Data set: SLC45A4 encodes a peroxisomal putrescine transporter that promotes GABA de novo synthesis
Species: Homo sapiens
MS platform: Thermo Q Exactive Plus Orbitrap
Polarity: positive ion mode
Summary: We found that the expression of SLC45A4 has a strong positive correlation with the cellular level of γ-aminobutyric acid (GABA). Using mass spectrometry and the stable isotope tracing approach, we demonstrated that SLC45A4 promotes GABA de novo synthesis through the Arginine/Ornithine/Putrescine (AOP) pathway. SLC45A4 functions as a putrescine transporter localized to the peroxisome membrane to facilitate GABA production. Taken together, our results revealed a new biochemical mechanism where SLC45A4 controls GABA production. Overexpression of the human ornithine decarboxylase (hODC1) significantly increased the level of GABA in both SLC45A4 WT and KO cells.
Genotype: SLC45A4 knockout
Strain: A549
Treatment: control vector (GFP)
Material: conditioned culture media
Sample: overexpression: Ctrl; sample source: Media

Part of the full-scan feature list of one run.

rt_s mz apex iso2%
98 535.883 6.0e5 -
98 595.934 5.0e5 -
98 619.882 4.4e5 -
98 576.910 3.5e5 -
101 578.906 1.9e6 6
113 244.094 4.1e5 -
113 227.068 3.1e5 -
113 215.125 2.7e5 -
115 242.079 4.8e5 -
115 225.052 3.7e5 -
116 114.092 7.3e5 -
117 361.222 2.0e6 -
117 383.204 9.9e5 -
117 193.144 6.6e5 -
117 208.170 4.9e5 -
117 251.185 4.6e5 -
117 117.103 3.4e5 -
117 274.274 2.2e5 -
117 210.170 2.1e5 -
117 219.134 2.7e5 -
118 204.052 2.4e5 -
118 203.068 4.5e5 -
118 263.160 3.5e5 -
119 123.056 6.8e5 -
119 310.201 6.8e5 -
119 244.264 3.1e5 -
119 307.186 2.5e5 -
119 152.107 2.2e5 -
119 272.258 2.1e5 -
119 169.134 2.3e6 -
119 298.097 7.7e5 -
119 156.138 2.1e5 -
120 309.127 9.6e6 4
120 344.228 1.3e6 -
120 130.159 1.0e6 -
120 520.333 5.8e5 -
120 564.359 4.8e5 -
120 496.340 3.6e5 -
120 608.385 3.5e5 -
120 560.328 3.2e5 -
120 205.147 3.2e5 -
120 516.302 2.7e5 -
120 230.248 2.6e5 -
120 648.380 2.5e5 -
120 291.116 2.4e5 -
120 524.371 2.4e5 -
120 652.411 2.3e5 -
120 138.091 2.3e5 -
120 314.181 2.1e5 -
120 239.149 1.7e6 -
120 300.202 1.6e6 -
120 388.254 9.4e5 -
120 432.280 7.9e5 -
120 476.307 6.7e5 -
120 367.180 5.5e5 -
120 283.175 3.2e5 -
120 604.354 2.8e5 -
120 335.106 2.0e5 -
120 256.175 1.5e6 -
121 195.123 4.9e6 1
121 212.149 8.5e5 -
121 217.105 9.1e5 -
121 331.109 7.7e5 -
121 124.087 4.1e5 -
121 202.084 2.9e5 -
121 261.131 2.5e5 -
121 107.967 2.3e5 -
123 173.079 7.7e5 -
123 202.180 7.5e5 -
125 140.002 5.0e5 -
126 597.912 6.7e5 -
126 595.935 2.7e5 -
127 614.939 5.8e5 -
128 200.023 3.0e5 -
134 628.383 2.3e5 -
134 606.370 2.2e5 -
134 584.357 2.1e5 -
135 241.050 2.4e5 -
140 170.081 5.3e6 1
140 152.071 3.2e5 -
142 175.001 2.2e5 -
143 554.906 8.3e6 4
143 571.932 6.4e6 5
143 537.878 2.3e6 5
143 578.906 1.8e6 5
143 552.910 1.6e6 -
143 569.937 1.2e6 -
143 535.883 4.3e5 -
143 576.910 3.2e5 -
143 595.934 2.9e5 -
143 588.959 2.7e5 -
143 619.882 2.7e5 -
144 214.988 3.1e5 -
152 168.066 6.5e5 -
152 150.055 2.1e5 -
153 136.062 1.2e6 -
158 174.055 2.4e5 -
165 554.906 1.0e7 5
165 571.932 8.0e6 4
165 588.959 3.2e5 -
165 619.882 2.7e5 -
165 537.878 2.7e6 5
165 578.905 2.2e6 5
165 552.910 1.9e6 -
165 569.937 1.4e6 -
165 597.912 8.1e5 5
165 614.938 7.5e5 6
165 535.883 4.9e5 -
165 576.910 4.0e5 -
165 595.934 4.0e5 -
166 214.988 2.9e5 -
167 137.046 7.9e5 -
167 159.028 2.7e5 -
169 114.066 3.2e5 -
176 139.050 2.4e5 -
186 210.134 6.2e5 -
186 129.077 2.1e5 -
192 150.113 2.3e5 -
193 713.067 8.1e5 -
193 711.070 7.1e5 -
193 715.064 6.8e5 -
193 709.073 3.5e5 -
198 717.061 3.7e5 -
203 210.080 5.9e5 -
203 138.030 2.1e5 -
204 186.062 5.9e5 -
204 112.051 1.0e6 -
205 231.063 5.5e5 -
205 204.052 3.4e5 -
207 89.035 8.8e5 -
207 122.081 6.9e5 -
208 205.097 1.1e6 -
208 188.071 4.0e5 -
208 80.948 2.1e5 -
208 129.077 2.2e5 -
210 159.092 3.5e5 -
212 173.078 5.0e5 -
222 166.086 6.0e6 -
222 120.081 1.5e6 -
224 573.936 2.6e5 -
227 537.878 2.0e6 -
227 578.906 1.6e6 -
228 553.913 2.2e5 -
230 554.906 7.1e6 4
230 571.932 5.1e6 -
230 552.910 1.3e6 -
230 569.937 9.2e5 -
230 597.912 6.4e5 5
230 614.939 5.9e5 -
230 535.883 4.0e5 -
230 576.910 2.9e5 -
230 595.933 2.2e5 -
230 588.959 2.2e5 -
230 619.882 2.1e5 -
235 104.993 4.0e5 -
241 176.139 2.5e5 -
241 419.275 7.7e5 3
241 132.102 1.8e7 -
241 88.051 7.3e6 -
242 86.097 2.8e6 -
254 365.136 5.2e5 -
254 583.896 5.0e5 -
255 104.107 6.6e7 -
255 105.111 3.6e6 -
255 299.110 3.9e5 -
257 261.110 4.1e5 -
258 600.922 4.8e5 -
258 523.862 2.6e5 -
261 75.056 8.1e5 -
261 384.207 5.9e5 -
263 383.204 3.0e6 -
265 540.890 1.4e6 4
265 557.917 1.0e6 5
265 526.874 3.9e5 -
265 564.890 3.1e5 -
265 543.901 3.0e5 -
265 586.907 2.5e5 -
265 569.880 2.5e5 -
265 538.897 2.1e5 -
265 102.067 2.5e5 -
266 118.123 4.1e5 -
267 492.317 3.6e5 -
267 314.181 2.3e5 -
267 257.100 2.2e5 -
269 202.084 2.4e5 -
269 239.128 2.2e5 -
270 86.097 5.3e6 -
271 132.102 2.1e7 -
273 270.155 4.9e5 -
273 253.128 2.1e5 -
274 335.106 9.4e6 1
275 357.088 2.4e5 -
276 554.906 4.8e6 4
276 571.932 3.6e6 -
276 537.878 1.3e6 5
276 552.910 8.9e5 -
276 569.937 6.6e5 -
276 614.939 3.0e5 -
276 578.906 9.9e5 5
276 597.912 3.7e5 -
276 337.103 5.0e5 -
277 535.883 2.5e5 -
277 572.935 6.9e5 -
283 134.118 3.0e5 -
283 209.102 3.1e5 -
284 133.032 4.4e5 -
284 150.058 3.2e6 5
284 231.084 4.8e5 -
286 375.098 3.5e5 -
286 353.117 2.2e6 4
289 144.102 2.5e5 -
294 119.090 4.2e5 -
295 118.087 7.5e6 -
298 104.107 1.1e7 -
304 137.071 6.6e6 -
306 139.050 4.5e5 -
310 187.058 2.9e5 -
313 215.125 2.5e5 -
315 134.118 3.0e5 -
316 182.081 2.7e6 -
316 181.994 4.9e5 -
316 165.055 2.7e5 -
316 136.076 2.7e5 -
318 388.254 3.1e5 -
318 432.280 2.1e5 -
319 137.071 5.8e6 -
320 217.105 4.9e5 -
324 199.001 2.7e6 -
324 173.078 5.5e5 -
324 104.993 4.7e5 -
324 165.051 8.9e5 -
325 222.005 3.0e5 -
325 158.137 3.1e5 -
325 200.997 1.1e6 -
325 182.032 2.2e5 -
327 181.028 3.2e6 -
327 241.050 4.1e5 -
327 222.055 3.3e5 -
329 140.002 6.4e5 -
329 119.090 5.6e5 -
329 72.081 3.5e5 -
330 118.086 1.0e7 -
331 133.983 2.6e5 -
333 157.134 3.4e6 -
333 126.022 3.4e5 -
335 122.081 3.6e6 -
336 106.087 4.4e5 -
338 208.044 3.1e5 -
339 164.113 1.9e6 -
339 200.023 5.7e5 -
339 419.275 4.0e5 -
342 116.071 1.3e7 -
342 265.112 4.2e6 -
342 176.139 9.3e5 -
342 121.088 2.1e5 -
343 122.071 4.9e5 -
344 266.115 5.5e5 -
344 121.102 2.0e5 -
344 78.956 2.5e5 -
345 79.990 4.0e5 -
346 136.940 5.7e6 16
346 203.223 2.5e6 -
346 94.930 1.6e6 -
346 189.052 7.7e5 9
346 120.966 7.1e5 -
346 234.917 5.7e5 -
346 277.105 4.4e5 -
346 96.928 2.5e5 -
346 381.110 2.5e5 -
346 399.178 1.4e6 -
346 176.875 1.2e6 -
346 233.079 9.7e5 -
346 218.943 4.1e5 -
346 231.099 2.4e5 -
346 237.979 2.1e5 -
346 160.901 6.8e5 -
346 156.042 6.2e5 -
346 178.873 2.7e5 -
346 165.930 2.6e5 -
346 217.047 2.2e5 -
346 321.131 2.2e5 -
346 194.855 2.0e5 -
347 177.135 2.1e5 -
349 219.027 2.8e5 -
351 273.073 2.3e5 -
351 315.018 1.4e6 15
352 224.018 6.6e5 -
352 274.038 4.7e5 -
352 299.044 1.1e6 10
353 537.143 2.5e5 -
354 552.910 3.4e5 -
354 578.905 2.5e5 -
354 281.055 2.3e5 -
354 277.062 6.6e7 11
354 239.106 5.4e7 4
354 554.905 1.8e6 -
354 247.167 6.8e5 -
354 354.169 5.4e5 -
354 283.143 3.3e5 -
354 240.104 3.2e5 -
354 194.118 3.2e5 -
354 114.103 3.1e5 -
354 753.256 3.0e5 -
354 462.117 2.1e5 -
355 318.079 2.7e5 -
355 297.159 7.0e6 -
355 477.205 3.0e6 7
355 515.161 2.6e6 15
355 326.149 5.8e5 -
355 533.125 2.6e5 47
355 715.303 2.3e5 -
355 298.154 5.6e6 5
355 737.285 4.2e5 15
356 146.165 3.4e5 -
356 131.118 3.2e5 -
356 571.932 2.3e6 -
356 499.187 1.7e6 -
356 569.937 4.4e5 -
356 262.091 1.9e6 -
356 302.114 9.3e5 5
357 261.088 2.2e7 -
357 263.084 9.8e5 -
357 419.275 5.3e5 -
357 537.878 4.8e5 -
357 555.908 3.7e5 -
358 572.935 4.5e5 -
358 446.143 2.3e5 -
359 175.001 3.5e5 -
359 154.072 7.0e5 -
360 115.087 5.1e5 -
360 279.039 3.2e5 -
361 122.081 1.1e6 -
362 208.044 8.9e5 -
363 257.100 2.3e5 -
363 283.070 6.2e5 -
363 203.053 3.7e5 -
363 162.907 2.5e5 -
364 144.927 2.7e5 -
365 180.979 3.2e5 -
365 619.882 3.2e5 -
365 168.946 7.9e5 -
365 234.918 7.7e5 -
365 296.918 3.6e5 -
365 120.966 3.6e5 -
365 318.900 3.0e5 -
365 380.901 2.1e5 -
366 222.005 7.3e5 -
366 219.110 3.2e5 -
366 274.910 2.9e5 -
366 174.082 2.4e5 -
366 262.981 8.7e5 -
366 365.136 7.7e5 -
366 337.104 6.0e5 -
366 299.110 4.6e5 -
366 139.012 2.8e5 -
366 177.135 2.5e5 -
366 329.007 2.2e5 -
366 282.950 2.1e5 -
366 284.972 6.7e5 -
366 202.969 6.0e5 -
366 176.055 3.0e5 -
366 156.042 2.4e5 -
366 261.131 8.7e5 -
366 344.985 7.7e5 -
366 384.207 6.3e5 -
366 105.026 5.5e5 -
366 225.034 3.1e5 -
367 140.068 3.6e6 -
367 135.003 2.2e5 -
367 349.183 2.6e5 -
368 305.157 5.6e5 -
368 104.959 6.1e5 -
368 186.916 4.1e5 -
368 268.862 3.2e5 -
368 590.993 2.1e5 -
368 222.071 2.1e5 -
368 496.958 5.6e5 -
368 365.073 2.4e5 -
369 297.989 5.5e5 -
369 592.453 3.0e5 -
369 779.917 2.5e5 -
369 808.939 8.5e5 -
369 271.973 2.2e5 -
369 527.490 1.2e6 -
369 691.496 5.0e5 -
369 510.449 2.8e5 -
369 797.459 2.8e5 -
369 666.945 2.3e5 -
369 773.498 2.2e5 -
369 972.944 2.2e5 -
369 960.963 2.1e5 -
370 351.001 9.2e7 -
370 433.005 5.9e7 -
370 515.008 3.4e7 -
370 597.010 1.9e7 4
370 538.969 1.1e7 3
370 620.972 7.6e6 -
370 456.966 6.3e6 -
370 702.974 5.2e6 -
370 761.016 4.7e6 6
